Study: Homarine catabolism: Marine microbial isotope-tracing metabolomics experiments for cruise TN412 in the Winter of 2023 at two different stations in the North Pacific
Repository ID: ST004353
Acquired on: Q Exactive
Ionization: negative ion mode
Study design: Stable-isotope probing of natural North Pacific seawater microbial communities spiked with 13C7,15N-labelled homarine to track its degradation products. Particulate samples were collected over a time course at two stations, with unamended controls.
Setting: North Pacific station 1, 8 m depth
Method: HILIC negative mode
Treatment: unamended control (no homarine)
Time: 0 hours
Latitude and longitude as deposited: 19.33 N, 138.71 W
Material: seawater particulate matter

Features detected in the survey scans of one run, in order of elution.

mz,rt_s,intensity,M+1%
214.080,990,1.7e5,-
312.894,990,4.7e4,-
74.024,990,3.2e4,-
96.976,991,3.9e4,-
228.070,991,3.3e4,-
114.933,992,4.4e4,-
140.965,992,3.1e4,-
99.925,992,2.7e4,-
98.965,993,6.4e4,-
134.894,993,4.4e4,-
212.877,993,3.9e4,-
61.027,994,7.7e4,-
176.941,994,4.2e4,-
211.277,994,3.7e4,-
283.629,994,3.6e4,-
141.001,995,9.1e4,-
258.882,995,4.6e4,-
214.081,996,1.4e5,-
61.017,996,8.9e4,-
78.918,996,4.0e4,-
95.951,997,3.7e4,-
86.024,997,3.4e4,-
406.902,997,3.0e4,-
194.906,998,5.1e4,-
98.966,1000,7.1e4,-
114.935,1001,3.3e4,-
61.115,1002,1.9e5,-
82.960,1002,3.2e4,-
352.887,1004,3.9e4,-
294.904,1006,4.1e4,-
356.858,1006,3.6e4,-
226.912,1006,3.3e4,-
160.964,1008,2.6e4,-
258.882,1008,4.7e4,-
148.025,1009,2.6e4,-
61.002,1010,1.5e5,-
122.966,1010,1.2e5,-
71.013,1010,4.8e4,-
212.017,1010,4.3e4,-
336.856,1010,3.0e4,-
140.965,1011,4.0e4,-
61.008,1013,4.2e4,-
157.086,1013,2.6e4,-
106.040,1015,1.5e5,-
262.908,1015,4.9e4,-
98.966,1015,4.9e4,-
107.035,1015,4.1e4,-
226.910,1015,2.6e4,-
300.866,1016,3.0e4,-
228.070,1017,2.7e4,-
86.024,1018,3.6e4,-
114.933,1019,4.6e4,-
136.940,1019,2.9e4,-
95.951,1019,2.6e4,-
312.894,1020,5.1e4,-
115.003,1020,3.8e4,-
176.932,1020,3.6e4,-
354.879,1020,2.9e4,-
165.040,1021,2.9e4,-
124.012,1021,2.2e4,-
158.993,1023,3.0e4,-
98.966,1024,6.2e4,-
71.013,1024,4.6e4,-
235.121,1024,3.0e4,-
90.009,1024,2.2e4,-
354.879,1026,4.5e4,-
254.932,1026,2.8e4,-
61.005,1027,5.5e4,-
99.925,1028,4.5e4,-
204.913,1028,3.1e4,-
99.044,1028,1.9e4,-
88.987,1029,3.7e4,-
214.080,1030,1.5e5,-
61.017,1030,9.3e4,-
110.939,1030,3.3e4,-
117.928,1031,6.9e4,-
96.976,1032,3.8e4,-
132.056,1032,2.8e4,-
106.040,1033,1.6e5,-
68.013,1033,4.0e4,-
226.910,1033,3.0e4,-
190.943,1033,2.9e4,-
114.935,1036,3.3e4,-
78.918,1037,4.9e4,-
136.941,1037,3.0e4,-
100.984,1038,1.9e5,-
102.055,1038,4.1e4,-
211.277,1038,3.9e4,-
268.924,1038,2.4e4,-
214.082,1039,1.6e5,-
328.879,1039,5.1e4,-
234.916,1039,2.9e4,-
106.040,1040,1.6e5,-
91.029,1040,7.1e4,-
107.035,1040,5.5e4,-
86.024,1040,3.3e4,-
339.905,1040,3.1e4,-
61.004,1040,6.6e4,-
61.017,1042,9.7e4,-
234.944,1042,4.1e4,-
61.027,1044,7.5e4,-
235.121,1044,3.8e4,-
157.086,1045,2.3e4,-
300.917,1047,2.7e4,-
121.028,1048,1.9e5,-
61.027,1048,7.6e4,-
114.019,1048,2.3e4,-
160.964,1050,3.9e4,-
180.958,1051,5.1e4,-
210.059,1052,9.8e4,-
88.987,1052,2.7e4,-
152.983,1052,2.5e4,-
141.001,1053,1.1e5,-
80.011,1053,5.9e4,-
112.998,1054,4.2e4,-
96.976,1054,3.7e4,-
146.965,1054,3.3e4,-
300.980,1054,3.2e4,-
254.932,1054,3.0e4,-
211.277,1055,4.5e4,-
228.070,1056,4.9e4,-
151.039,1056,4.0e4,-
283.629,1056,4.1e4,-
328.879,1056,3.8e4,-
262.907,1057,5.5e4,-
82.960,1057,4.1e4,-
109.040,1059,7.8e4,-
61.027,1059,5.0e4,-
114.935,1059,2.7e4,-
106.040,1060,1.6e5,-
83.024,1060,1.3e5,-
61.017,1060,5.5e4,-
107.035,1060,5.4e4,-
232.949,1060,3.2e4,-
354.879,1060,2.9e4,-
136.891,1060,2.2e4,-
194.905,1061,6.5e4,-
212.877,1061,4.5e4,-
93.008,1061,3.8e4,-
134.894,1062,9.0e4,-
99.925,1062,5.4e4,-
157.011,1062,4.6e4,-
115.003,1062,3.5e4,-
117.928,1063,1.7e5,-
114.933,1063,7.4e4,-
118.926,1064,4.5e4,-
86.024,1064,3.9e4,-
235.121,1064,3.2e4,-
61.036,1065,8.0e4,-
61.027,1065,7.3e4,-
226.911,1065,3.6e4,-
143.070,1065,2.7e4,-
61.115,1067,2.0e5,-
99.044,1067,2.9e4,-
143.915,1068,3.1e4,-
264.899,1069,3.7e4,-
151.039,1069,2.6e4,-
100.984,1070,1.6e5,-
146.024,1070,3.6e4,-
300.905,1070,2.8e4,-
74.993,1071,8.5e4,-
106.040,1072,1.6e5,-
169.098,1072,5.0e4,-
114.935,1072,3.4e4,-
339.905,1072,2.9e4,-
61.017,1073,1.1e5,-
254.919,1073,1.0e5,-
61.028,1074,5.2e4,-
314.886,1074,3.9e4,-
232.949,1075,3.9e4,-
61.001,1076,2.3e5,-
98.966,1076,6.7e4,-
61.027,1080,7.5e4,-
86.024,1081,4.2e4,-
143.070,1082,3.6e4,-
152.917,1084,4.1e4,-
157.086,1087,3.3e4,-
114.935,1087,2.9e4,-
144.975,1088,3.6e4,-
214.081,1089,1.7e5,-
96.976,1089,3.3e4,-
151.039,1089,2.9e4,-
61.004,1090,7.2e4,-
354.878,1090,4.0e4,-
71.013,1091,4.3e4,-
152.917,1091,3.2e4,-
165.019,1091,3.1e4,-
235.121,1092,3.3e4,-
328.879,1093,3.0e4,-
112.984,1094,6.8e4,-
61.027,1095,8.3e4,-
254.932,1095,5.7e4,-
107.035,1095,4.6e4,-
92.024,1095,3.5e4,-
226.911,1095,3.3e4,-
61.036,1096,6.6e4,-
199.170,1096,3.7e4,-
82.960,1096,2.8e4,-
90.009,1096,2.6e4,-
61.017,1097,8.6e4,-
209.009,1097,3.9e4,-
211.277,1097,3.8e4,-
212.877,1097,3.6e4,-
224.930,1097,3.1e4,-
99.044,1099,2.4e4,-
110.939,1101,5.0e4,-
165.019,1101,3.3e4,-
300.905,1101,2.2e4,-
100.984,1102,1.8e5,-
328.879,1103,4.1e4,-
328.925,1103,5.8e4,-
260.936,1103,4.0e4,-
140.965,1104,4.3e4,-
71.013,1106,5.7e4,-
61.004,1106,5.6e4,-
143.070,1106,3.4e4,-
284.268,1108,4.1e4,-
86.024,1112,4.2e4,-
199.170,1112,3.4e4,-
166.957,1113,2.0e5,-
228.932,1113,2.0e5,-
80.916,1113,1.7e5,-
224.906,1113,1.6e5,-
98.955,1113,1.5e5,-
80.011,1113,1.2e5,-
294.904,1113,1.0e5,-
144.975,1113,9.4e4,-
103.998,1113,7.3e4,-
212.134,1113,3.4e4,-
146.024,1114,5.0e4,-
87.019,1115,3.4e4,-
114.935,1116,3.0e4,-
222.915,1117,1.1e5,-
354.878,1117,3.7e4,-
112.998,1117,2.8e4,-
214.081,1118,1.6e5,-
212.017,1118,5.1e4,-
148.025,1118,3.3e4,-
376.860,1119,3.4e4,-
61.027,1121,7.5e4,-
234.957,1121,3.3e4,-
61.017,1121,6.9e4,-
224.930,1121,5.6e4,-
190.942,1121,5.1e4,-
110.035,1121,3.8e4,-
113.023,1121,3.0e4,-
111.019,1121,2.4e4,-
116.959,1122,2.2e4,-
214.080,1124,1.7e5,-
132.056,1124,1.2e5,-
134.035,1124,5.0e4,-
105.045,1124,4.9e4,-
157.051,1124,3.7e4,-
107.035,1125,1.6e5,-
101.023,1125,1.5e5,-
118.040,1125,5.3e4,-
131.035,1125,4.3e4,-
152.983,1125,3.8e4,-
254.944,1125,3.2e4,-
108.019,1125,3.1e4,-
168.960,1126,8.8e4,-
235.121,1126,4.1e4,-
96.008,1126,3.2e4,-
266.929,1127,6.3e4,-
78.918,1127,3.7e4,-
61.002,1128,1.2e5,-
228.070,1128,3.5e4,-
314.886,1129,5.3e4,-
214.082,1131,1.5e5,-
186.933,1131,6.0e4,-
276.901,1131,4.8e4,-
95.979,1131,4.5e4,-
139.937,1132,5.1e4,-
109.941,1133,6.3e4,-
136.051,1134,6.9e4,-
148.051,1134,6.3e4,-
122.035,1134,5.9e4,-
121.051,1134,5.2e4,-
234.945,1134,5.2e4,-
111.019,1134,3.5e4,-
232.949,1135,6.3e4,-
157.086,1135,3.2e4,-
184.937,1136,1.3e5,-
152.983,1136,3.6e4,-
176.941,1137,6.4e4,-
90.009,1137,4.1e4,-
114.934,1139,2.1e4,-
124.065,1140,2.7e4,-
151.039,1140,5.6e4,-
143.070,1140,3.7e4,-
226.909,1140,3.1e4,-
199.170,1141,4.0e4,-
171.067,1142,3.2e4,-
107.043,1142,2.7e4,-
103.998,1143,2.9e4,-
78.918,1144,2.6e4,-
388.820,1145,5.6e4,-
72.008,1145,3.5e4,-
111.936,1145,3.5e4,-
97.040,1145,3.4e4,-
116.079,1145,2.9e4,-
61.998,1146,9.8e4,-
380.820,1146,4.9e4,-
284.268,1146,3.6e4,-
96.976,1146,3.3e4,-
382.800,1146,3.2e4,-
261.862,1148,1.2e5,-
250.871,1148,9.4e4,-
546.714,1148,7.5e4,-
268.856,1148,4.1e4,-
502.749,1148,3.0e4,-
78.958,1149,2.0e5,-
320.853,1149,1.8e5,-
500.773,1149,7.3e4,-
98.966,1149,6.6e4,-
316.831,1149,4.5e4,-
226.912,1149,4.3e4,-
90.009,1149,3.9e4,-
422.795,1149,3.6e4,-
398.830,1149,3.5e4,-
276.839,1149,3.3e4,-
358.838,1150,1.6e5,-
143.107,1150,1.5e5,-
360.846,1150,9.9e4,-
478.791,1150,7.9e4,-
522.755,1150,6.3e4,-
524.731,1150,5.8e4,-
240.896,1150,5.7e4,-
380.833,1150,5.5e4,-
414.785,1150,4.7e4,-
358.850,1150,4.3e4,-
279.847,1150,3.5e4,-
337.906,1150,3.2e4,-
123.055,1151,4.2e4,-
98.955,1151,2.8e4,-
322.848,1152,7.7e4,-
300.854,1152,4.2e4,-
61.115,1153,2.2e5,-
71.013,1153,4.3e4,-
93.000,1153,2.6e4,-
141.001,1154,1.0e5,-
61.036,1154,8.1e4,-
130.040,1154,6.5e4,-
171.067,1154,5.2e4,-
157.051,1154,3.7e4,-
143.070,1155,4.7e4,-
109.040,1156,2.3e5,-
107.035,1156,2.1e5,-
92.024,1156,9.4e4,-
120.056,1156,8.7e4,-
163.062,1156,8.3e4,-
82.029,1156,6.4e4,-
150.066,1156,5.9e4,-
95.024,1156,5.5e4,-
93.008,1156,3.4e4,-
87.019,1156,2.5e4,-
145.051,1156,7.5e4,-
131.035,1156,5.6e4,-
114.019,1157,3.3e4,-
256.236,1158,5.3e4,-
262.908,1158,4.1e4,-
78.918,1158,3.5e4,-
122.966,1159,1.1e5,-
212.876,1159,3.4e4,-
158.934,1160,4.6e4,-
133.032,1160,2.7e4,-
113.035,1160,2.6e4,-
314.886,1161,3.5e4,-
148.025,1161,2.4e4,-
276.901,1162,4.7e4,-
144.974,1162,4.5e4,-
199.170,1162,4.0e4,-
61.027,1163,8.1e4,-
292.917,1163,2.8e4,-
61.004,1164,6.6e4,-
96.969,1166,1.4e5,-
112.998,1166,2.1e4,-
61.017,1168,9.1e4,-
107.035,1171,2.1e5,-
132.056,1171,1.5e5,-
122.035,1171,8.4e4,-
105.045,1171,7.0e4,-
134.035,1171,6.8e4,-
121.051,1171,6.2e4,-
234.945,1171,5.6e4,-
130.040,1171,5.3e4,-
171.067,1171,4.7e4,-
95.979,1171,4.5e4,-
159.067,1171,4.4e4,-
123.055,1171,4.1e4,-
137.035,1171,3.7e4,-
124.051,1171,3.5e4,-
110.035,1171,3.0e4,-
91.029,1172,1.4e5,-
166.957,1172,7.3e4,-
80.916,1172,3.9e4,-
314.886,1172,3.4e4,-
68.013,1173,9.0e4,-
65.997,1173,3.6e4,-
114.019,1173,3.4e4,-
